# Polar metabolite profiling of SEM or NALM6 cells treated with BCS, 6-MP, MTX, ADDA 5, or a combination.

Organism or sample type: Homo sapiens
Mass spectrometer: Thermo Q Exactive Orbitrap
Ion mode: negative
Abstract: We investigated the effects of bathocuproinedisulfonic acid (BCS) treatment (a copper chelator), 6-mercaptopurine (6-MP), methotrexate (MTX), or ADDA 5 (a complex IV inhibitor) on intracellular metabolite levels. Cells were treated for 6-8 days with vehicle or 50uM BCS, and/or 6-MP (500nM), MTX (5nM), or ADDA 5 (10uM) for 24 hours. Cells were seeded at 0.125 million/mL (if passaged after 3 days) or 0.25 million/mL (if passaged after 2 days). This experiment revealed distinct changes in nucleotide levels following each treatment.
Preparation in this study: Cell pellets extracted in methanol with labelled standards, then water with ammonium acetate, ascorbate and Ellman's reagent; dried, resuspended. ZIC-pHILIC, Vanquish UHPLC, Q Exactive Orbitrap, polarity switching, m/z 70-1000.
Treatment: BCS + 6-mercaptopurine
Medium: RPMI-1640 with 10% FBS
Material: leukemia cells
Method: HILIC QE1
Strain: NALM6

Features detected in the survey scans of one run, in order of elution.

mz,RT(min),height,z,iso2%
345.075,6.55,7.0e5,-,-
381.049,6.55,6.8e5,-,-
212.075,6.55,6.1e5,-,-
81.046,6.55,5.0e5,-,-
89.007,6.55,4.9e5,-,-
380.065,6.55,4.4e5,-,-
88.988,6.57,2.2e6,-,-
664.119,6.60,2.0e6,-,-
353.054,6.60,1.0e6,-,-
349.014,6.60,9.0e5,-,-
355.052,6.60,7.9e5,-,-
318.084,6.60,6.7e5,-,-
329.073,6.60,4.2e5,-,-
133.014,6.65,5.9e6,-,-
135.035,6.65,4.5e6,-,-
135.023,6.65,2.2e6,-,-
71.014,6.65,1.9e6,-,-
135.020,6.65,1.4e6,-,-
189.041,6.65,1.3e6,-,-
279.069,6.65,1.2e6,-,-
135.041,6.65,1.1e6,-,-
116.983,6.65,1.0e6,-,-
170.994,6.65,9.9e5,-,-
353.009,6.65,8.7e5,-,-
343.034,6.65,8.6e5,-,-
298.003,6.65,6.0e5,-,-
263.041,6.65,5.7e5,-,-
247.027,6.65,5.6e5,-,-
380.987,6.65,5.3e5,-,-
307.063,6.65,5.3e5,-,-
325.024,6.65,4.9e5,-,-
376.050,6.65,4.5e5,-,-
320.998,6.67,5.9e6,-,-
339.074,6.67,5.9e6,1,-
365.054,6.67,1.7e6,-,-
338.078,6.67,1.6e6,-,-
262.062,6.67,1.4e6,-,-
465.070,6.67,1.2e6,1,-
277.038,6.67,9.9e5,-,-
305.024,6.67,5.5e5,-,-
328.014,6.67,5.5e5,-,-
313.024,6.68,4.0e6,1,10
127.004,6.68,3.9e6,-,-
363.038,6.68,3.7e6,1,-
431.077,6.68,3.6e6,1,5
117.019,6.68,3.6e6,-,-
369.013,6.68,3.4e6,-,-
174.041,6.68,3.2e6,-,-
364.991,6.68,3.1e6,-,-
293.050,6.68,3.1e6,-,-
106.996,6.68,3.0e6,-,-
330.047,6.68,2.8e6,-,-
355.052,6.68,2.8e6,1,-
250.065,6.68,2.6e6,-,-
138.002,6.68,2.6e6,-,-
316.991,6.68,2.6e6,1,-
291.084,6.68,2.4e6,1,11
199.983,6.68,2.4e6,-,-
329.073,6.68,2.2e6,-,-
195.051,6.68,2.1e6,-,-
382.966,6.68,2.1e6,1,11
437.075,6.68,2.0e6,-,-
229.959,6.68,2.0e6,-,-
299.063,6.68,1.9e6,-,-
273.073,6.68,1.9e6,1,-
353.054,6.68,1.7e6,-,-
295.013,6.68,1.7e6,-,-
323.062,6.68,1.6e6,-,-
459.046,6.68,1.6e6,-,-
277.057,6.68,1.5e6,-,-
255.233,6.68,1.4e6,-,-
229.987,6.68,1.4e6,-,-
320.062,6.68,1.4e6,1,-
155.993,6.68,1.3e6,-,-
365.084,6.68,1.3e6,-,-
230.067,6.68,1.3e6,-,-
426.938,6.68,1.3e6,-,-
351.055,6.68,1.3e6,1,-
157.012,6.68,1.3e6,-,-
123.015,6.68,1.3e6,-,-
349.014,6.68,1.2e6,-,-
293.069,6.68,1.2e6,-,-
356.111,6.68,1.1e6,-,-
168.013,6.68,1.0e6,-,-
292.068,6.68,9.7e5,-,-
271.067,6.68,9.5e5,-,-
302.052,6.68,8.6e5,-,-
362.994,6.68,8.1e5,-,-
283.265,6.68,8.1e5,-,-
381.004,6.68,8.0e5,-,-
88.041,6.68,7.9e5,-,-
260.993,6.68,7.9e5,-,-
436.079,6.68,7.8e5,-,-
258.023,6.68,7.7e5,-,-
293.177,6.68,7.7e5,-,-
259.046,6.68,7.6e5,-,-
276.073,6.68,7.6e5,-,-
305.033,6.68,7.6e5,-,-
185.987,6.68,7.6e5,-,-
371.030,6.68,7.5e5,-,-
595.110,6.68,7.5e5,1,-
76.970,6.68,7.4e5,-,-
217.035,6.68,7.2e5,-,-
275.980,6.68,7.1e5,-,-
305.052,6.68,7.1e5,-,-
200.998,6.68,7.0e5,-,-
234.062,6.68,6.9e5,-,-
144.030,6.68,6.9e5,-,-
367.069,6.68,6.8e5,-,-
114.020,6.68,6.2e5,-,-
586.993,6.68,6.2e5,-,-
274.001,6.68,6.1e5,-,-
124.988,6.68,5.9e5,-,-
189.021,6.68,5.8e5,-,-
262.019,6.68,5.8e5,-,-
264.073,6.68,5.8e5,-,-
291.975,6.68,5.7e5,-,-
303.037,6.68,5.5e5,-,-
322.981,6.68,5.4e5,-,-
299.035,6.68,5.3e5,-,-
258.062,6.68,5.3e5,-,-
256.046,6.68,5.3e5,-,-
248.973,6.68,5.2e5,-,-
402.992,6.68,5.2e5,-,-
461.106,6.68,5.2e5,-,-
228.997,6.68,5.0e5,-,-
285.073,6.68,5.0e5,-,-
261.006,6.68,4.9e5,-,-
171.041,6.68,4.8e5,-,-
311.089,6.68,4.7e5,-,-
393.041,6.68,4.4e5,-,-
276.988,6.70,1.2e6,-,-
349.039,6.71,6.0e6,1,-
321.045,6.71,4.4e6,1,-
357.058,6.71,3.4e6,-,-
291.054,6.71,2.6e6,-,-
245.972,6.71,2.3e6,-,-
247.046,6.71,2.0e6,-,-
323.008,6.71,1.7e6,-,-
487.041,6.71,1.7e6,-,-
151.051,6.71,1.7e6,-,-
229.977,6.71,1.3e6,-,-
428.096,6.71,1.2e6,-,-
135.056,6.71,1.2e6,-,-
226.047,6.71,1.1e6,-,-
350.976,6.71,1.1e6,-,-
418.996,6.71,1.0e6,-,-
291.073,6.71,1.0e6,-,-
515.035,6.71,9.9e5,-,-
274.058,6.71,9.3e5,-,-
375.034,6.71,9.0e5,-,-
351.012,6.71,8.4e5,-,-
391.001,6.71,8.3e5,-,-
377.034,6.71,8.0e5,-,-
606.975,6.71,7.3e5,-,-
405.068,6.71,7.3e5,-,-
193.035,6.71,6.0e5,-,-
319.079,6.71,5.9e5,-,-
273.977,6.71,5.2e5,-,-
247.064,6.71,5.1e5,-,-
351.003,6.71,4.9e5,-,-
353.019,6.71,4.9e5,-,-
255.062,6.71,4.9e5,-,-
464.074,6.71,4.7e5,-,-
245.078,6.71,4.5e5,-,-
410.961,6.71,4.5e5,-,-
365.975,6.71,4.4e5,-,-
458.116,6.71,4.3e5,-,-
327.058,6.76,3.7e6,-,-
154.999,6.79,3.9e6,-,-
163.051,6.79,2.3e6,-,-
212.075,6.79,6.1e5,-,-
512.090,6.79,4.6e5,-,-
274.001,6.80,4.8e5,-,-
363.038,6.87,4.6e6,-,-
263.058,6.87,3.8e6,1,-
349.040,6.87,3.0e6,-,-
321.045,6.87,2.2e6,-,-
231.051,6.87,2.2e6,-,-
277.057,6.87,1.6e6,-,-
355.053,6.87,1.6e6,-,-
230.067,6.87,1.6e6,-,-
229.959,6.87,1.3e6,-,-
250.065,6.87,1.3e6,-,-
229.977,6.87,1.2e6,-,-
350.976,6.87,1.2e6,-,-
365.053,6.87,1.1e6,-,-
381.049,6.87,1.1e6,-,-
323.008,6.87,1.1e6,-,-
277.038,6.87,1.0e6,-,-
255.233,6.87,1.0e6,-,-
302.053,6.87,9.9e5,-,-
362.042,6.87,9.8e5,-,-
323.062,6.87,9.1e5,-,-
274.057,6.87,9.1e5,1,-
262.057,6.87,8.6e5,-,-
305.033,6.87,8.5e5,-,-
262.063,6.87,8.3e5,-,-
245.972,6.87,8.2e5,-,-
276.988,6.87,7.4e5,-,-
380.986,6.87,6.9e5,-,-
563.949,6.87,6.6e5,-,-
293.176,6.87,6.3e5,-,-
373.948,6.87,5.7e5,-,-
275.042,6.87,5.6e5,-,-
259.047,6.87,5.5e5,-,-
285.073,6.87,5.3e5,-,-
259.058,6.87,5.3e5,-,-
249.043,6.87,5.2e5,-,-
228.052,6.87,4.6e5,-,-
349.061,6.87,4.6e5,-,-
245.078,6.87,4.4e5,-,-
309.046,6.89,4.9e6,-,-
106.996,7.00,4.9e6,-,-
317.033,7.00,4.7e6,-,-
250.985,7.00,4.5e6,-,-
351.038,7.00,4.3e6,1,-
337.059,7.00,4.1e6,-,-
289.038,7.00,3.9e6,-,-
278.057,7.00,3.1e6,-,-
348.058,7.00,2.9e6,-,-
259.985,7.00,2.8e6,-,-
323.043,7.00,2.6e6,-,-
155.993,7.00,2.4e6,-,-
364.992,7.00,2.1e6,-,-
231.051,7.00,2.1e6,-,-
333.028,7.00,1.8e6,1,-
247.046,7.00,1.7e6,1,-
151.994,7.00,1.7e6,-,-
357.058,7.00,1.5e6,-,-
229.959,7.00,1.5e6,-,-
230.067,7.00,1.5e6,1,-
382.966,7.00,1.5e6,-,-
331.029,7.00,1.4e6,-,-
263.058,7.00,1.3e6,-,-
261.062,7.00,1.2e6,-,-
381.049,7.00,1.2e6,-,-
235.046,7.00,1.1e6,-,-
316.036,7.00,1.1e6,-,-
305.033,7.00,1.1e6,-,-
293.052,7.00,1.1e6,-,-
353.054,7.00,1.1e6,-,-
275.041,7.00,1.1e6,-,-
276.988,7.00,1.0e6,-,-
350.976,7.00,1.0e6,-,-
189.021,7.00,1.0e6,-,-
347.063,7.00,9.5e5,-,-
125.024,7.00,9.2e5,-,-
288.041,7.00,9.1e5,-,-
426.938,7.00,9.0e5,-,-
319.048,7.00,8.9e5,-,-
302.052,7.00,8.9e5,-,-
171.030,7.00,8.8e5,-,-
355.053,7.00,7.4e5,-,-
263.041,7.00,7.1e5,-,-
245.030,7.00,7.0e5,-,-
684.958,7.00,6.9e5,-,-
310.999,7.00,6.6e5,-,-
267.009,7.00,6.4e5,-,-
322.047,7.00,6.3e5,-,-
245.078,7.00,6.1e5,-,-
380.987,7.00,6.1e5,-,-
343.052,7.00,5.8e5,-,-
367.033,7.00,5.6e5,-,-
563.949,7.00,5.5e5,-,-
230.031,7.00,5.4e5,-,-
277.037,7.00,5.3e5,-,-
169.008,7.00,5.3e5,-,-
353.090,7.00,5.1e5,-,-
121.030,7.00,4.9e5,-,-
228.052,7.00,4.8e5,-,-
319.079,7.00,4.7e5,-,-
242.176,7.00,4.6e5,-,-
375.999,7.00,4.4e5,-,-
316.068,7.02,2.0e6,-,-
181.072,7.03,6.0e6,-,-
133.014,7.03,5.8e6,-,-
99.009,7.03,5.2e6,-,-
320.063,7.03,5.0e6,1,1
145.020,7.03,4.8e6,-,-
71.014,7.03,4.5e6,-,-
141.020,7.03,4.4e6,-,-
111.009,7.03,3.1e6,-,-
181.992,7.03,2.6e6,-,-
198.986,7.03,2.2e6,-,-
117.020,7.03,2.0e6,-,-
197.978,7.03,1.9e6,-,-
110.991,7.03,1.5e6,-,-
152.989,7.03,1.4e6,-,-
112.988,7.03,1.4e6,-,-
138.002,7.03,1.3e6,-,-
321.047,7.03,1.3e6,-,-
136.040,7.03,1.2e6,-,-
110.025,7.03,1.0e6,-,-
109.041,7.03,1.0e6,-,-
170.010,7.03,9.9e5,-,-
86.025,7.03,8.9e5,-,-
168.013,7.03,8.4e5,-,-
142.981,7.03,8.3e5,-,-
466.085,7.03,7.8e5,-,-
153.031,7.03,7.8e5,-,-
219.051,7.03,7.6e5,-,-
177.041,7.03,7.6e5,-,-
166.015,7.03,7.4e5,-,-
137.035,7.03,6.6e5,-,-
140.035,7.03,6.3e5,-,-
212.075,7.03,6.1e5,-,-
123.009,7.03,6.0e5,-,-
114.020,7.03,5.6e5,-,-
364.119,7.03,5.6e5,-,-
172.025,7.03,5.6e5,-,-
114.056,7.03,5.5e5,-,-
322.981,7.03,5.5e5,-,-
248.078,7.03,5.3e5,-,-
340.967,7.03,4.5e5,-,-
313.018,7.05,4.8e6,1,-
277.057,7.05,1.7e6,-,-
350.042,7.05,1.4e6,-,-
255.233,7.05,1.3e6,1,-
229.987,7.05,1.2e6,-,-
273.073,7.05,1.2e6,-,-
135.057,7.05,1.0e6,-,-
229.977,7.05,9.5e5,-,-
323.062,7.05,9.0e5,-,-
303.034,7.05,8.8e5,-,-
275.003,7.05,7.9e5,-,-
275.014,7.05,7.5e5,-,-
358.040,7.05,7.2e5,1,-
276.073,7.05,7.2e5,-,-
292.068,7.05,7.0e5,-,-
332.032,7.05,6.4e5,-,-
262.057,7.05,6.2e5,-,-
130.087,7.05,6.2e5,-,-
286.057,7.05,5.5e5,-,-
311.062,7.05,5.4e5,-,-
297.023,7.05,5.2e5,-,-
251.988,7.05,5.1e5,-,-
297.006,7.05,5.1e5,-,-
264.073,7.05,5.0e5,-,-
328.992,7.05,5.0e5,-,-
337.013,7.05,5.0e5,-,-
291.975,7.05,4.9e5,-,-
226.047,7.05,4.9e5,-,-
318.036,7.05,4.8e5,-,-
290.041,7.05,4.6e5,-,-
274.001,7.05,4.5e5,-,-
349.023,7.05,4.4e5,-,-
246.062,7.05,4.3e5,-,-
303.975,7.05,4.3e5,-,-
82.030,7.11,5.0e5,-,-
249.062,7.13,4.9e6,-,-
337.042,7.13,3.9e6,-,-
213.982,7.13,3.6e6,-,-
299.022,7.13,3.0e6,-,-
144.968,7.13,1.4e6,-,-
122.025,7.13,1.2e6,-,-
142.015,7.13,1.2e6,-,-
126.020,7.13,9.5e5,-,-
160.025,7.13,9.2e5,-,-
274.057,7.13,8.7e5,-,-
137.036,7.13,8.4e5,-,-
298.026,7.13,7.3e5,-,-
91.727,7.13,6.1e5,-,-
165.067,7.13,5.1e5,-,-
129.031,7.13,4.7e5,-,-
88.012,7.13,4.5e5,-,-
140.983,7.16,8.8e5,-,-
363.038,7.19,5.4e6,1,1
337.042,7.19,5.3e6,-,-
249.062,7.19,4.9e6,-,-
391.033,7.19,3.9e6,-,-
299.022,7.19,2.5e6,1,-
231.062,7.19,2.0e6,1,-
309.047,7.19,1.9e6,-,-
226.997,7.19,1.6e6,-,-
289.038,7.19,1.6e6,-,-
366.971,7.19,1.4e6,-,-
348.058,7.19,1.4e6,-,-
247.046,7.19,1.3e6,-,-
259.978,7.19,1.3e6,-,-
277.057,7.19,1.2e6,-,-
152.989,7.19,1.2e6,-,-
323.063,7.19,1.1e6,-,-
198.986,7.19,1.0e6,-,-
230.067,7.19,9.8e5,-,-
168.984,7.19,9.1e5,-,-
148.033,7.19,8.4e5,-,-
378.037,7.19,8.1e5,-,-
276.988,7.19,7.8e5,-,-
292.068,7.19,7.6e5,1,-
315.017,7.19,7.4e5,-,-
118.015,7.19,7.1e5,-,-
154.981,7.19,6.8e5,-,-
229.987,7.19,6.6e5,-,-
266.089,7.19,6.2e5,-,-
308.099,7.19,6.1e5,-,-
377.034,7.19,5.9e5,-,-
241.047,7.19,5.8e5,-,-
291.975,7.19,5.7e5,-,-
183.013,7.19,5.0e5,-,-
